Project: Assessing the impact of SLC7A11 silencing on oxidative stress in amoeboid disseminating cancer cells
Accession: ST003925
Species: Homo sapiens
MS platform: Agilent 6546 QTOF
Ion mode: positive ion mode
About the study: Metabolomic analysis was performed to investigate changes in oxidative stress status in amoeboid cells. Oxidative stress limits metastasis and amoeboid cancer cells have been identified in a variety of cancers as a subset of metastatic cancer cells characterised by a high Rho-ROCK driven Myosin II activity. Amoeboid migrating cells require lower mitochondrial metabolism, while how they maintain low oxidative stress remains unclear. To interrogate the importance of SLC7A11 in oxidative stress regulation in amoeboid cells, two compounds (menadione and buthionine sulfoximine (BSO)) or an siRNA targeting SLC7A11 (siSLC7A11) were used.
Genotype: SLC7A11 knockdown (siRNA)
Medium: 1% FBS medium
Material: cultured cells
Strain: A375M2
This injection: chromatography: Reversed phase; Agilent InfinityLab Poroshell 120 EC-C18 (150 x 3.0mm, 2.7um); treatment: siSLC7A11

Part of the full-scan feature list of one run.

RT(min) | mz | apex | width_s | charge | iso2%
18.38 | 571.370 | 4.8e3 | 8 | - | -
18.38 | 388.386 | 3.8e3 | 49 | - | -
18.40 | 321.141 | 3.8e3 | 8 | - | -
18.42 | 282.277 | 1.4e4 | 28 | 1 | -
18.42 | 944.659 | 1.4e4 | 108 | - | -
18.42 | 804.597 | 1.4e4 | 7 | - | -
18.42 | 339.175 | 7.5e3 | 13 | 1 | -
18.42 | 389.170 | 7.0e3 | 9 | - | -
18.42 | 633.188 | 4.5e3 | 45 | - | -
18.42 | 365.190 | 4.3e3 | 8 | - | -
18.43 | 416.273 | 1.5e4 | 63 | - | -
18.43 | 302.142 | 1.1e4 | 62 | - | -
18.43 | 286.879 | 7.4e3 | 75 | - | -
18.43 | 570.381 | 4.0e3 | 57 | - | -
18.45 | 428.371 | 1.8e4 | 6 | 1 | -
18.45 | 423.196 | 1.2e4 | 11 | - | -
18.47 | 372.345 | 1.6e4 | 6 | 1 | -
18.47 | 411.355 | 1.1e4 | 6 | - | -
18.47 | 782.561 | 7.4e3 | 39 | - | -
18.47 | 434.336 | 6.4e3 | 51 | - | -
18.48 | 480.342 | 6.5e3 | 31 | - | -
18.48 | 566.317 | 5.4e3 | 9 | 1 | -
18.48 | 805.602 | 5.1e3 | 14 | - | -
18.48 | 373.366 | 4.7e3 | 26 | - | -
18.48 | 337.072 | 4.6e3 | 6 | - | -
18.48 | 413.506 | 4.3e3 | 5 | - | -
18.48 | 653.357 | 4.2e3 | 5 | 1 | -
18.50 | 359.198 | 1.7e4 | 5 | 1 | -
18.50 | 381.179 | 1.3e4 | 5 | - | -
18.50 | 360.337 | 7.0e3 | 6 | - | -
18.50 | 544.335 | 5.5e3 | 9 | 1 | -
18.50 | 456.318 | 4.8e3 | 65 | 1 | -
18.52 | 771.454 | 6.9e3 | 6 | 1 | -
18.52 | 324.360 | 5.8e3 | 5 | - | -
18.52 | 502.323 | 5.6e3 | 23 | 1 | -
18.52 | 387.268 | 4.0e3 | 20 | - | -
18.53 | 633.192 | 3.9e3 | 30 | - | -
18.55 | 508.375 | 3.9e3 | 21 | - | -
18.57 | 184.205 | 1.7e4 | 4 | - | -
18.57 | 345.182 | 7.8e3 | 6 | 1 | -
18.57 | 223.110 | 5.4e3 | 5 | - | -
18.58 | 609.332 | 1.1e4 | 7 | 1 | -
18.58 | 332.342 | 5.6e3 | 8 | - | -
18.60 | 1069.772 | 5.2e3 | 7 | - | -
18.60 | 508.371 | 4.2e3 | 39 | - | -
18.62 | 530.351 | 4.2e3 | 36 | 1 | -
18.63 | 436.339 | 1.3e4 | 35 | - | -
18.63 | 930.700 | 4.6e3 | 9 | 1 | -
18.63 | 871.523 | 4.5e3 | 39 | 1 | -
18.65 | 149.030 | 1.7e4 | 63 | 1 | -
18.65 | 550.287 | 1.1e4 | 7 | 1 | -
18.65 | 528.305 | 8.9e3 | 6 | - | -
18.65 | 353.134 | 6.2e3 | 6 | - | -
18.65 | 572.268 | 5.0e3 | 6 | - | -
18.67 | 393.288 | 7.1e3 | 51 | - | -
18.67 | 189.014 | 6.6e3 | 54 | - | -
18.67 | 871.509 | 4.0e3 | 11 | - | -
18.68 | 359.238 | 8.6e3 | 7 | - | -
18.68 | 798.580 | 4.8e3 | 28 | - | -
18.68 | 908.655 | 4.1e3 | 4 | - | -
18.70 | 209.152 | 1.1e4 | 7 | - | -
18.70 | 871.530 | 4.2e3 | 23 | 1 | -
18.70 | 611.206 | 4.1e3 | 58 | - | -
18.72 | 416.371 | 7.4e3 | 9 | 1 | -
18.72 | 320.329 | 4.1e3 | 6 | - | -
18.73 | 548.292 | 6.6e3 | 27 | 1 | -
18.73 | 431.294 | 5.4e3 | 8 | - | -
18.73 | 526.310 | 5.4e3 | 27 | - | -
18.75 | 804.597 | 1.4e4 | 15 | - | -
18.75 | 333.313 | 6.9e3 | 39 | - | -
18.75 | 121.038 | 5.4e3 | 33 | - | -
18.75 | 670.400 | 4.0e3 | 25 | 1 | -
18.75 | 820.607 | 3.9e3 | 6 | - | -
18.77 | 549.234 | 1.6e4 | 6 | 1 | -
18.78 | 226.950 | 8.8e3 | 61 | - | -
18.78 | 482.254 | 7.7e3 | 55 | - | -
18.78 | 387.269 | 6.5e3 | 7 | - | -
18.78 | 651.425 | 3.9e3 | 7 | - | -
18.80 | 930.671 | 1.8e4 | 99 | 1 | -
18.80 | 928.730 | 6.1e3 | 4 | - | -
18.80 | 437.343 | 5.2e3 | 45 | - | -
18.80 | 299.218 | 4.9e3 | 12 | - | -
18.80 | 305.206 | 3.9e3 | 19 | - | -
18.82 | 807.545 | 4.4e3 | 21 | - | -
18.82 | 809.569 | 3.9e3 | 18 | - | -
18.83 | 381.142 | 6.1e3 | 7 | - | -
18.83 | 392.299 | 5.1e3 | 23 | - | -
18.83 | 945.676 | 4.4e3 | 19 | - | -
18.83 | 880.512 | 4.3e3 | 6 | 1 | -
18.85 | 773.397 | 1.0e4 | 6 | 1 | 14
18.85 | 383.122 | 7.4e3 | 7 | - | -
18.85 | 879.512 | 7.3e3 | 6 | 1 | -
18.85 | 607.397 | 5.4e3 | 7 | 1 | -
18.85 | 358.347 | 5.1e3 | 59 | 1 | -
18.85 | 247.071 | 4.4e3 | 5 | - | -
18.87 | 340.391 | 8.6e3 | 4 | - | -
18.88 | 367.127 | 8.0e3 | 6 | - | -
18.88 | 487.356 | 4.8e3 | 44 | - | -
18.88 | 464.370 | 4.0e3 | 56 | - | -
18.88 | 397.137 | 3.9e3 | 4 | - | -
18.90 | 273.167 | 5.0e3 | 13 | - | -
18.92 | 413.190 | 9.1e3 | 7 | 1 | -
18.92 | 563.372 | 8.1e3 | 9 | - | -
18.92 | 481.401 | 4.9e3 | 9 | - | -
18.93 | 798.584 | 4.2e3 | 13 | - | -
18.93 | 119.085 | 4.1e3 | 4 | - | -
18.95 | 761.389 | 1.4e4 | 6 | 1 | -
18.95 | 598.247 | 1.4e4 | 6 | 1 | -
18.95 | 147.079 | 1.3e4 | 6 | - | -
18.95 | 885.516 | 1.1e4 | 6 | 1 | -
18.95 | 369.381 | 6.8e3 | 19 | - | -
18.95 | 547.247 | 4.5e3 | 5 | - | -
18.95 | 514.391 | 4.0e3 | 5 | - | -
18.97 | 347.180 | 1.2e4 | 7 | 1 | -
18.97 | 268.298 | 6.7e3 | 4 | - | -
18.98 | 519.347 | 9.5e3 | 7 | 1 | -
18.98 | 498.303 | 8.0e3 | 5 | 1 | -
18.98 | 351.027 | 4.1e3 | 10 | - | -
19.00 | 931.677 | 5.0e3 | 16 | - | -
19.02 | 470.365 | 6.5e3 | 8 | - | -
19.02 | 251.124 | 6.5e3 | 6 | - | -
19.03 | 760.591 | 5.7e3 | 6 | - | -
19.03 | 457.151 | 4.3e3 | 5 | - | -
19.05 | 311.292 | 1.4e4 | 6 | 1 | -
19.05 | 556.453 | 8.4e3 | 7 | 1 | -
19.05 | 556.367 | 6.9e3 | 108 | - | -
19.07 | 426.339 | 9.6e3 | 6 | 1 | -
19.07 | 545.401 | 6.8e3 | 7 | - | -
19.08 | 783.571 | 4.6e3 | 7 | 1 | -
19.08 | 1055.815 | 4.3e3 | 7 | - | -
19.10 | 354.407 | 1.1e4 | 4 | - | -
19.10 | 200.200 | 5.7e3 | 9 | - | -
19.10 | 241.176 | 5.0e3 | 7 | - | -
19.12 | 382.314 | 7.5e3 | 7 | - | -
19.13 | 428.371 | 5.1e3 | 11 | - | -
19.13 | 321.262 | 4.8e3 | 7 | - | -
19.13 | 509.224 | 4.4e3 | 6 | - | -
19.15 | 389.266 | 1.4e4 | 6 | 1 | -
19.15 | 642.234 | 6.5e3 | 6 | - | -
19.15 | 255.192 | 5.7e3 | 8 | - | -
19.15 | 672.416 | 5.0e3 | 32 | 1 | -
19.17 | 351.175 | 7.8e3 | 16 | - | -
19.17 | 439.227 | 6.1e3 | 15 | 1 | -
19.17 | 710.221 | 4.9e3 | 5 | - | -
19.18 | 618.312 | 9.7e3 | 8 | 1 | -
19.18 | 596.331 | 7.8e3 | 7 | 1 | -
19.18 | 806.551 | 5.9e3 | 9 | - | -
19.18 | 571.370 | 4.0e3 | 25 | - | -
19.18 | 388.357 | 4.0e3 | 49 | - | -
19.20 | 1070.806 | 4.8e3 | 7 | - | -
19.20 | 400.392 | 4.0e3 | 11 | - | -
19.22 | 556.367 | 8.6e3 | 11 | 1 | -
19.22 | 539.440 | 5.2e3 | 6 | - | -
19.22 | 353.190 | 4.3e3 | 28 | - | -
19.23 | 465.244 | 3.8e3 | 4 | - | -
19.25 | 481.261 | 5.0e3 | 10 | - | -
19.27 | 320.226 | 4.9e3 | 9 | - | -
19.27 | 513.409 | 3.8e3 | 46 | - | -
19.28 | 641.309 | 1.2e4 | 15 | 1 | -
19.28 | 497.217 | 4.4e3 | 4 | - | -
19.28 | 533.411 | 4.1e3 | 33 | - | -
19.30 | 451.227 | 1.0e4 | 6 | - | -
19.30 | 444.401 | 5.4e3 | 5 | - | -
19.30 | 201.101 | 4.1e3 | 44 | - | -
19.30 | 561.470 | 3.8e3 | 37 | - | -
19.32 | 345.165 | 1.3e4 | 6 | 1 | -
19.32 | 584.471 | 4.2e3 | 10 | - | -
19.33 | 273.147 | 1.2e4 | 6 | - | -
19.33 | 213.126 | 1.1e4 | 5 | - | -
19.33 | 717.428 | 6.3e3 | 6 | 1 | -
19.33 | 788.511 | 3.9e3 | 29 | - | -
19.35 | 865.535 | 1.8e4 | 5 | 1 | 22
19.35 | 241.120 | 1.1e4 | 5 | 1 | -
19.35 | 741.406 | 5.0e3 | 5 | - | -
19.35 | 742.408 | 3.9e3 | 4 | - | -
19.37 | 243.134 | 8.6e3 | 6 | - | -
19.37 | 305.171 | 7.4e3 | 12 | - | -
19.37 | 209.095 | 5.5e3 | 5 | - | -
19.38 | 414.321 | 5.9e3 | 7 | - | -
19.38 | 315.155 | 5.1e3 | 11 | - | -
19.38 | 783.573 | 5.0e3 | 7 | - | -
19.38 | 509.431 | 4.8e3 | 8 | - | -
19.38 | 373.213 | 4.7e3 | 5 | - | -
19.38 | 343.128 | 3.9e3 | 8 | - | -
19.40 | 482.320 | 7.0e3 | 18 | - | -
19.40 | 526.285 | 4.5e3 | 22 | - | -
19.42 | 489.336 | 6.8e3 | 15 | - | -
19.42 | 219.172 | 6.7e3 | 7 | - | -
19.42 | 143.084 | 6.0e3 | 11 | - | -
19.42 | 564.335 | 5.1e3 | 15 | - | -
19.42 | 533.362 | 4.7e3 | 24 | - | -
19.42 | 766.531 | 4.7e3 | 30 | - | -
19.42 | 291.191 | 4.2e3 | 13 | - | -
19.42 | 259.130 | 4.1e3 | 4 | - | -
19.43 | 199.110 | 9.2e3 | 6 | - | -
19.43 | 227.105 | 4.2e3 | 6 | - | -
19.43 | 265.177 | 4.1e3 | 9 | - | -
19.45 | 335.253 | 3.9e3 | 19 | - | -
19.47 | 594.312 | 1.8e4 | 9 | 1 | -
19.47 | 572.330 | 1.6e4 | 9 | 1 | -
19.47 | 600.263 | 1.4e4 | 6 | 1 | -
19.47 | 584.483 | 9.6e3 | 6 | 1 | -
19.47 | 415.280 | 8.0e3 | 7 | - | -
19.47 | 504.303 | 6.6e3 | 14 | - | -
19.47 | 413.335 | 6.5e3 | 21 | - | -
19.47 | 415.207 | 4.9e3 | 8 | - | -
19.47 | 810.595 | 4.7e3 | 22 | - | -
19.47 | 361.343 | 4.2e3 | 44 | - | -
19.47 | 419.200 | 3.9e3 | 10 | - | -
19.48 | 570.312 | 4.2e3 | 13 | - | -
19.48 | 415.204 | 4.0e3 | 7 | - | -
19.50 | 401.285 | 1.5e4 | 18 | 1 | -
19.50 | 445.311 | 1.1e4 | 19 | 1 | -
19.50 | 465.370 | 4.4e3 | 5 | - | -
19.50 | 696.417 | 4.3e3 | 21 | - | -
19.50 | 158.153 | 4.0e3 | 40 | - | -
19.52 | 189.126 | 1.2e4 | 7 | - | -
19.52 | 493.237 | 1.0e4 | 6 | 1 | -
19.52 | 270.277 | 5.6e3 | 15 | - | -
19.52 | 184.072 | 4.5e3 | 30 | - | -
19.52 | 601.349 | 4.4e3 | 56 | - | -
19.53 | 249.183 | 1.5e4 | 7 | 1 | -
19.53 | 1051.855 | 1.0e4 | 27 | 1 | 32
19.53 | 411.253 | 4.1e3 | 9 | - | -
19.53 | 469.383 | 3.8e3 | 53 | - | -
19.55 | 567.274 | 1.6e4 | 7 | 1 | -
19.55 | 495.296 | 1.2e4 | 24 | 1 | -
19.55 | 270.242 | 6.5e3 | 6 | - | -
19.55 | 866.644 | 6.0e3 | 6 | 1 | -
19.55 | 1085.807 | 5.1e3 | 7 | - | -
19.57 | 357.259 | 1.7e4 | 21 | 1 | -
19.57 | 834.587 | 4.9e3 | 21 | - | -
19.57 | 318.238 | 4.5e3 | 11 | - | -
19.58 | 457.274 | 5.1e3 | 4 | - | -
19.58 | 1147.750 | 4.6e3 | 12 | - | -
19.58 | 1009.698 | 4.0e3 | 28 | - | -
19.58 | 584.470 | 3.9e3 | 6 | - | -
19.60 | 465.243 | 1.6e4 | 5 | - | -
19.60 | 517.409 | 8.1e3 | 35 | - | -
19.60 | 539.440 | 6.7e3 | 20 | - | -
19.60 | 460.410 | 5.2e3 | 4 | - | -
19.62 | 685.431 | 7.6e3 | 29 | - | -
19.62 | 471.289 | 3.8e3 | 15 | - | -
19.63 | 315.134 | 1.8e4 | 7 | 1 | -
19.63 | 575.331 | 1.3e4 | 5 | 1 | -
19.63 | 813.561 | 1.3e4 | 7 | 1 | 31
19.63 | 300.176 | 7.0e3 | 9 | - | -
19.63 | 810.586 | 5.4e3 | 35 | - | -
19.63 | 841.542 | 4.8e3 | 10 | - | -
19.63 | 301.172 | 4.5e3 | 8 | - | -
19.63 | 367.147 | 4.1e3 | 10 | - | -
19.63 | 105.069 | 4.0e3 | 6 | - | -
19.63 | 517.366 | 3.8e3 | 46 | - | -
19.65 | 277.178 | 1.6e4 | 10 | 1 | -
19.65 | 179.105 | 9.3e3 | 7 | - | -
19.65 | 322.235 | 8.3e3 | 10 | - | -
19.65 | 845.515 | 6.1e3 | 5 | - | -
19.65 | 175.110 | 6.0e3 | 5 | - | -
19.65 | 810.597 | 4.9e3 | 18 | - | -
19.65 | 1148.762 | 4.5e3 | 6 | - | -
19.65 | 165.054 | 4.4e3 | 4 | - | -
19.65 | 434.336 | 4.2e3 | 35 | - | -
19.65 | 678.482 | 3.8e3 | 15 | - | -
19.67 | 607.239 | 1.3e4 | 5 | 1 | -
19.67 | 783.570 | 6.0e3 | 10 | - | -
19.67 | 209.152 | 4.8e3 | 10 | - | -
19.67 | 606.386 | 4.3e3 | 18 | - | -
19.67 | 749.518 | 3.9e3 | 9 | - | -
19.67 | 343.189 | 3.8e3 | 41 | - | -
19.67 | 611.347 | 3.8e3 | 15 | - | -
19.70 | 460.412 | 7.8e3 | 5 | 1 | -
19.70 | 1199.846 | 4.8e3 | 12 | - | -
19.70 | 797.521 | 4.7e3 | 9 | - | -
19.72 | 801.491 | 8.5e3 | 6 | 1 | -
19.72 | 381.143 | 5.1e3 | 4 | - | -
19.72 | 634.458 | 4.2e3 | 15 | - | -
19.73 | 758.563 | 5.7e3 | 39 | - | -
19.73 | 561.393 | 4.2e3 | 50 | - | -
19.75 | 363.248 | 3.8e3 | 51 | - | -
19.77 | 757.466 | 1.1e4 | 6 | 1 | -
19.77 | 701.313 | 9.3e3 | 5 | - | -
19.77 | 679.329 | 7.0e3 | 6 | - | -
19.77 | 753.493 | 6.3e3 | 7 | 1 | -
19.77 | 723.294 | 5.2e3 | 6 | - | -
19.77 | 601.352 | 5.1e3 | 40 | - | -
19.77 | 752.512 | 5.0e3 | 11 | 1 | 62
19.77 | 748.538 | 4.5e3 | 9 | - | -
19.77 | 331.206 | 4.0e3 | 40 | - | -
19.78 | 479.259 | 1.1e4 | 6 | 1 | -
19.78 | 530.421 | 5.6e3 | 4 | - | -
19.80 | 399.235 | 8.1e3 | 5 | - | -
19.80 | 416.262 | 6.3e3 | 5 | - | -
19.80 | 445.312 | 6.1e3 | 6 | - | -
19.80 | 458.284 | 4.2e3 | 5 | - | -
19.80 | 770.518 | 3.8e3 | 18 | - | -
19.82 | 497.212 | 1.1e4 | 6 | 1 | -
19.82 | 709.466 | 1.0e4 | 6 | 1 | -
19.82 | 437.191 | 7.9e3 | 5 | - | -
19.82 | 262.141 | 6.1e3 | 5 | - | -
19.82 | 708.486 | 5.1e3 | 8 | 1 | -
19.83 | 505.180 | 1.5e4 | 6 | 1 | -
19.83 | 713.439 | 1.4e4 | 6 | 1 | -
19.83 | 395.204 | 1.3e4 | 6 | - | -
19.83 | 1019.604 | 1.3e4 | 6 | 1 | 24
19.83 | 526.273 | 8.7e3 | 5 | - | -
19.83 | 512.282 | 7.1e3 | 5 | - | -
19.83 | 225.110 | 5.2e3 | 5 | - | -
19.83 | 467.224 | 5.0e3 | 4 | - | -
19.83 | 565.294 | 3.9e3 | 5 | - | -
19.87 | 519.410 | 1.7e4 | 5 | - | -
19.87 | 665.440 | 1.2e4 | 7 | 1 | -
19.87 | 480.401 | 7.9e3 | 5 | - | -
19.87 | 303.201 | 5.0e3 | 7 | - | -
19.87 | 530.320 | 3.9e3 | 5 | - | -
19.88 | 660.485 | 4.2e3 | 4 | - | -
